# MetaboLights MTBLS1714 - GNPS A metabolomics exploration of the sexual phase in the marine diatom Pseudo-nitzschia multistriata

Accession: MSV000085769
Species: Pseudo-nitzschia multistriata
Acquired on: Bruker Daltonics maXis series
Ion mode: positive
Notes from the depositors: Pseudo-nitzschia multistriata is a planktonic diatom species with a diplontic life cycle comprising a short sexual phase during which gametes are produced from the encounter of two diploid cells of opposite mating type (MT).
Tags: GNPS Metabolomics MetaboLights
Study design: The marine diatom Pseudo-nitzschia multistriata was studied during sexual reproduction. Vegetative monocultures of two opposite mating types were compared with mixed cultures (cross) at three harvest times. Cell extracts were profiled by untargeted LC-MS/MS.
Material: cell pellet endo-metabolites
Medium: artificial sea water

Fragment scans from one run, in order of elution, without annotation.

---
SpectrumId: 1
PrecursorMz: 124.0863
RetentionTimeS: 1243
mz_array: [83.0599, 106.0654, 122.0967, 124.0871]
intensity_array: [6, 3, 36, 100]

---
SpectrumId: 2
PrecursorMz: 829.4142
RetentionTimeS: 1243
mz_array: [329.0275, 607.4324, 829.4142]
intensity_array: [5, 5, 100]

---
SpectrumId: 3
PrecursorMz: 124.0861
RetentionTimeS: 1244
mz_array: [83.0604, 106.0655, 122.0967, 124.0872]
intensity_array: [4, 2, 27, 100]

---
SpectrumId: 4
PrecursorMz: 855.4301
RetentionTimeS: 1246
mz_array: [270.9861, 329.0293, 577.2042, 855.4292]
intensity_array: [3, 5, 4, 100]

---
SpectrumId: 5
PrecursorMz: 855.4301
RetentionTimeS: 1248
mz_array: [270.9868, 329.0287, 577.2056, 605.2374, 855.4299]
intensity_array: [2, 5, 3, 2, 100]

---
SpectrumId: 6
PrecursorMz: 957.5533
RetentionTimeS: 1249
mz_array: [957.5533]
intensity_array: [100]

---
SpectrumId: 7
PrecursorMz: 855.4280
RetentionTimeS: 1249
mz_array: [329.0269, 577.2049, 855.4291]
intensity_array: [5, 3, 100]

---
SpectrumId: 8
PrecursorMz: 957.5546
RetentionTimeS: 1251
mz_array: [67.0543, 85.0281, 97.0285, 655.3289, 957.5536]
intensity_array: [2, 2, 2, 2, 100]

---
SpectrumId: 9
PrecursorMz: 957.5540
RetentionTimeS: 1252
mz_array: [85.0288, 91.0542, 97.0283, 655.3295, 705.3430, 957.5530]
intensity_array: [2, 1, 2, 2, 1, 100]

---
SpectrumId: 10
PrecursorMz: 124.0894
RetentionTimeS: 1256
mz_array: [79.0544, 83.0606, 106.0648, 122.0967, 124.0871]
intensity_array: [3, 7, 4, 37, 100]

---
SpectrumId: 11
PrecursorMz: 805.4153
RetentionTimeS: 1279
mz_array: [184.0737, 226.9502, 329.0270, 805.4144]
intensity_array: [19, 5, 6, 100]

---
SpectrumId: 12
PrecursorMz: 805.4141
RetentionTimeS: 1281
mz_array: [168.9542, 184.0730, 555.2209, 577.2061, 805.4142]
intensity_array: [3, 8, 3, 3, 100]

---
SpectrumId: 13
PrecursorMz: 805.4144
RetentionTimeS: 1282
mz_array: [184.0738, 198.9651, 270.9854, 329.0279, 555.2228, 577.2035, 805.4138]
intensity_array: [5, 2, 2, 3, 3, 4, 100]

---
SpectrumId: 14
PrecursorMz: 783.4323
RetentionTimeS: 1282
mz_array: [325.2359, 347.2197, 551.2501, 557.4175, 558.4211, 559.4211, 783.4305]
intensity_array: [7, 5, 7, 100, 33, 8, 20]

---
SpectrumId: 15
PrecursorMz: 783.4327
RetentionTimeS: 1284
mz_array: [164.9210, 232.9082, 325.2370, 347.2236, 551.2491, 557.4185, 558.4220, 559.4238, 783.4305]
intensity_array: [7, 13, 6, 5, 5, 100, 36, 7, 19]

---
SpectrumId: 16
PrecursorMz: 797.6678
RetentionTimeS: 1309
mz_array: [543.4381, 797.6618]
intensity_array: [5, 100]

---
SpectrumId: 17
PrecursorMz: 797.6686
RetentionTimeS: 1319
mz_array: [543.4397, 797.6613]
intensity_array: [5, 100]

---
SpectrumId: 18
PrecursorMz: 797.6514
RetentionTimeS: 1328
mz_array: [543.4395, 569.4558, 797.6633]
intensity_array: [6, 5, 100]

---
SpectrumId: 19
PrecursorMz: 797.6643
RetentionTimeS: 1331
mz_array: [543.4365, 569.4520, 797.6613]
intensity_array: [5, 4, 100]

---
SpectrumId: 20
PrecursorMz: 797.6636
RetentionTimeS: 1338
mz_array: [543.4371, 569.4525, 797.6625]
intensity_array: [6, 5, 100]

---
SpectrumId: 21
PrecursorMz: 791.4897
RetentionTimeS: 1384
mz_array: [723.5021, 724.5064, 725.5071]
intensity_array: [100, 39, 10]

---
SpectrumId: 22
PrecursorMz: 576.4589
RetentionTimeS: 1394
mz_array: [334.2352, 576.4584]
intensity_array: [5, 100]

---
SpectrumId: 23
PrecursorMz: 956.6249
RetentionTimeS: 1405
mz_array: [444.2297, 460.2230, 485.2314, 503.2446, 531.2378, 591.2607, 592.2634, 869.5587, 870.5619, 956.6252]
intensity_array: [12, 11, 16, 18, 10, 100, 40, 29, 17, 22]

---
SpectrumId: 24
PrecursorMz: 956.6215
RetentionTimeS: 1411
mz_array: [430.2157, 444.2297, 485.2330, 503.2430, 531.2403, 591.2601, 592.2644, 869.5575, 870.5614, 956.6270]
intensity_array: [11, 12, 11, 14, 15, 100, 39, 31, 21, 23]

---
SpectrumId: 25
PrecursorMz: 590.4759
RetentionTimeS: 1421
mz_array: [588.5512, 590.4756]
intensity_array: [14, 100]

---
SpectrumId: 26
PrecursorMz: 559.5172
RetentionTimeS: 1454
mz_array: [559.3820, 559.5155]
intensity_array: [4, 100]

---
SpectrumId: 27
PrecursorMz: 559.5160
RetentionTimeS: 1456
mz_array: [559.5168]
intensity_array: [100]

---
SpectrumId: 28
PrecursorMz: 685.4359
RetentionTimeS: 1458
mz_array: [685.4355]
intensity_array: [100]

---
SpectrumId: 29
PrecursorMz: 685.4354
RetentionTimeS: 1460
mz_array: [685.4351]
intensity_array: [100]

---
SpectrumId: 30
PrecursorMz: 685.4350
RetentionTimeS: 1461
mz_array: [685.4351]
intensity_array: [100]

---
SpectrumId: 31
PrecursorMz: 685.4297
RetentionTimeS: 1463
mz_array: [685.4349]
intensity_array: [100]

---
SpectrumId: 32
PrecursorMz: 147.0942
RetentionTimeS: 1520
mz_array: [62.9291, 64.9273, 77.0389, 103.9560, 105.9541, 121.9667, 123.9648, 131.9622, 133.9603, 147.0923]
intensity_array: [94, 100, 8, 22, 13, 59, 49, 88, 88, 70]

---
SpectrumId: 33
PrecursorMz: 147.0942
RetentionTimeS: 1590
mz_array: [62.9288, 64.9270, 77.0384, 103.9555, 105.9539, 121.9661, 123.9643, 131.9616, 133.9599, 147.0918]
intensity_array: [100, 94, 7, 22, 19, 67, 53, 77, 82, 79]

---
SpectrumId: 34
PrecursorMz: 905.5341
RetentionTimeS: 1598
mz_array: [459.2183, 479.1636, 493.1789, 494.1870, 495.1924, 567.2158, 627.2364, 628.2399, 629.2354, 905.5350]
intensity_array: [26, 30, 25, 34, 17, 38, 49, 24, 17, 100]

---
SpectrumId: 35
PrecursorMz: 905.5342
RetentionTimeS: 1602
mz_array: [459.2180, 479.1639, 480.1688, 493.1787, 494.1860, 495.1906, 567.2153, 627.2366, 628.2386, 905.5345]
intensity_array: [20, 28, 17, 24, 35, 28, 47, 71, 25, 100]

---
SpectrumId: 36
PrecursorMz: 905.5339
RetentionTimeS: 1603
mz_array: [459.2169, 479.1628, 493.1786, 494.1858, 495.1908, 567.2153, 627.2363, 628.2384, 629.2353, 905.5335]
intensity_array: [20, 28, 27, 29, 20, 46, 63, 21, 20, 100]

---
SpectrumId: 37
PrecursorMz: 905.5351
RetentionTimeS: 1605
mz_array: [459.2181, 479.1628, 493.1783, 494.1861, 495.1920, 567.2160, 627.2366, 628.2396, 629.2351, 905.5347]
intensity_array: [21, 32, 28, 38, 26, 50, 61, 21, 22, 100]

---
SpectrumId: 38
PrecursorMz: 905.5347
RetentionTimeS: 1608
mz_array: [459.2174, 479.1626, 493.1785, 494.1857, 495.1906, 567.2153, 568.2188, 627.2361, 628.2389, 905.5336]
intensity_array: [23, 33, 30, 42, 26, 57, 19, 60, 22, 100]

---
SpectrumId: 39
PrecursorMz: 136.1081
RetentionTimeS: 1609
mz_array: [77.0385, 120.0806, 121.0885, 122.0838]
intensity_array: [29, 80, 100, 33]

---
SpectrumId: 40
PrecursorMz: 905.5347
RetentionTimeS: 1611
mz_array: [459.2176, 479.1628, 493.1788, 494.1859, 495.1918, 567.2156, 627.2363, 628.2375, 629.2346, 905.5331]
intensity_array: [24, 25, 26, 36, 23, 45, 60, 22, 20, 100]

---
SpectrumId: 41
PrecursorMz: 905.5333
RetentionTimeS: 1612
mz_array: [459.2177, 479.1635, 493.1790, 494.1857, 495.1916, 567.2152, 627.2359, 628.2385, 629.2344, 905.5332]
intensity_array: [22, 30, 25, 36, 25, 48, 55, 25, 19, 100]

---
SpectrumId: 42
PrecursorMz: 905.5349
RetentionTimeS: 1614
mz_array: [459.2178, 479.1638, 493.1790, 494.1862, 495.1915, 567.2156, 627.2368, 628.2391, 629.2357, 905.5345]
intensity_array: [21, 26, 26, 35, 23, 44, 57, 22, 17, 100]

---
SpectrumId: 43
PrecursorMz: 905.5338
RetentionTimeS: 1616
mz_array: [459.2173, 479.1630, 493.1789, 494.1859, 495.1917, 567.2157, 627.2360, 628.2383, 629.2344, 905.5336]
intensity_array: [27, 36, 32, 40, 27, 53, 62, 23, 21, 100]

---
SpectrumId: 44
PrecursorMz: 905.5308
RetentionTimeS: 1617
mz_array: [459.2172, 479.1635, 493.1787, 494.1856, 495.1914, 567.2153, 627.2361, 628.2393, 629.2347, 905.5330]
intensity_array: [24, 33, 30, 43, 29, 50, 58, 21, 20, 100]

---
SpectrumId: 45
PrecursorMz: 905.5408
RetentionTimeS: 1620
mz_array: [459.2173, 479.1636, 493.1786, 494.1859, 495.1918, 567.2158, 568.2188, 627.2369, 628.2382, 905.5341]
intensity_array: [26, 31, 28, 39, 25, 52, 18, 58, 23, 100]

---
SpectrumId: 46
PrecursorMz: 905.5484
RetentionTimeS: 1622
mz_array: [459.2177, 479.1640, 480.1689, 493.1796, 494.1854, 495.1915, 567.2158, 627.2369, 628.2393, 629.2352]
intensity_array: [39, 45, 30, 45, 60, 40, 79, 100, 39, 36]

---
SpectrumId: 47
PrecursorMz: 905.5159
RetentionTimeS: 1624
mz_array: [459.2177, 479.1636, 493.1785, 494.1860, 495.1910, 567.2159, 568.2189, 627.2366, 628.2382, 629.2349]
intensity_array: [40, 50, 43, 72, 47, 90, 31, 100, 39, 34]

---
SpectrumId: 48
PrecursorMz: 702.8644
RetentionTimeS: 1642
mz_array: [90.9770, 158.9644, 226.9520, 227.9563, 294.9395, 362.9269, 430.9146]
intensity_array: [35, 7, 100, 4, 12, 20, 8]

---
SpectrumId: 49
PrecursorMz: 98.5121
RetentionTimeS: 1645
mz_array: [57.9345, 72.9371, 77.9986, 78.9989, 81.9372, 82.9964, 87.0040, 88.0042, 96.0095, 97.0094]
intensity_array: [9, 41, 48, 13, 21, 16, 100, 22, 19, 14]

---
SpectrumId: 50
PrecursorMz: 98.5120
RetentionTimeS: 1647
mz_array: [55.9344, 72.9371, 77.9988, 81.9374, 82.9965, 86.0063, 87.0040, 88.0045, 96.0094, 97.0097]
intensity_array: [9, 40, 37, 22, 16, 6, 100, 13, 15, 9]

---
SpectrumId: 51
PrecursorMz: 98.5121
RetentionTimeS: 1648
mz_array: [68.9936, 72.9371, 77.9988, 78.9991, 81.9375, 82.9966, 87.0041, 88.0042, 96.0096, 97.0095]
intensity_array: [10, 30, 58, 6, 15, 28, 100, 11, 15, 5]

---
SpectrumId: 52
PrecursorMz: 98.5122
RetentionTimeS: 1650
mz_array: [68.9932, 72.9370, 77.9987, 81.9374, 82.9965, 87.0040, 88.0045, 96.0094, 96.9995, 97.0092]
intensity_array: [10, 24, 57, 14, 32, 100, 9, 15, 5, 5]

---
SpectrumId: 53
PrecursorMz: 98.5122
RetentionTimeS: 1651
mz_array: [68.9934, 72.9371, 77.9987, 81.9374, 82.9965, 86.0062, 87.0039, 88.0043, 96.0095, 96.9996]
intensity_array: [8, 27, 55, 15, 28, 4, 100, 8, 14, 4]

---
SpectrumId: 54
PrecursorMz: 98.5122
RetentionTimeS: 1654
mz_array: [55.9346, 68.9934, 72.9370, 77.9986, 78.9989, 81.9374, 82.9964, 87.0039, 88.0042, 96.0094]
intensity_array: [4, 9, 23, 45, 5, 14, 21, 100, 6, 15]

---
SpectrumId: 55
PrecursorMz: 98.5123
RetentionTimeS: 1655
mz_array: [55.9344, 68.9935, 72.9371, 77.9987, 81.9375, 82.9965, 86.0063, 87.0041, 88.0045, 96.0095]
intensity_array: [5, 6, 28, 48, 14, 21, 6, 100, 5, 15]

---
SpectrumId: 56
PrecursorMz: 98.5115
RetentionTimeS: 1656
mz_array: [55.9344, 68.9936, 72.9370, 77.9987, 81.9373, 82.9965, 86.0063, 87.0040, 88.0042, 96.0095]
intensity_array: [5, 9, 27, 49, 15, 25, 5, 100, 5, 15]

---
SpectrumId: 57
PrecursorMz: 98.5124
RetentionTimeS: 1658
mz_array: [55.9346, 68.9936, 72.9372, 77.9988, 81.9376, 82.9967, 86.0063, 87.0040, 88.0045, 96.0095]
intensity_array: [8, 8, 38, 44, 23, 25, 4, 100, 6, 18]

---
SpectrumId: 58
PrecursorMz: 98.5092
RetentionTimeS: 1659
mz_array: [68.9933, 72.9370, 77.9987, 81.9373, 82.9964, 86.0063, 87.0039, 88.0043, 96.0093, 96.9997]
intensity_array: [10, 26, 57, 18, 31, 5, 100, 5, 17, 4]

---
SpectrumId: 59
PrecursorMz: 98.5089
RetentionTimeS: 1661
mz_array: [55.9344, 68.9933, 72.9371, 77.9985, 81.9374, 82.9964, 86.0064, 87.0040, 88.0042, 96.0092]
intensity_array: [10, 7, 41, 43, 23, 16, 5, 100, 7, 17]

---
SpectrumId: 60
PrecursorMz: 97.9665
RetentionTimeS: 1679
mz_array: [55.9341, 68.9939, 72.9370, 77.9986, 81.9374, 82.9964, 86.0065, 87.0039, 88.0047, 96.0092]
intensity_array: [10, 8, 32, 33, 19, 19, 4, 100, 4, 15]

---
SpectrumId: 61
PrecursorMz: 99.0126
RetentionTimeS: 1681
mz_array: [55.9341, 68.9936, 72.9372, 77.9987, 81.9376, 82.9965, 87.0041, 88.0041, 96.0096, 97.0102]
intensity_array: [6, 4, 32, 40, 15, 15, 100, 4, 21, 5]
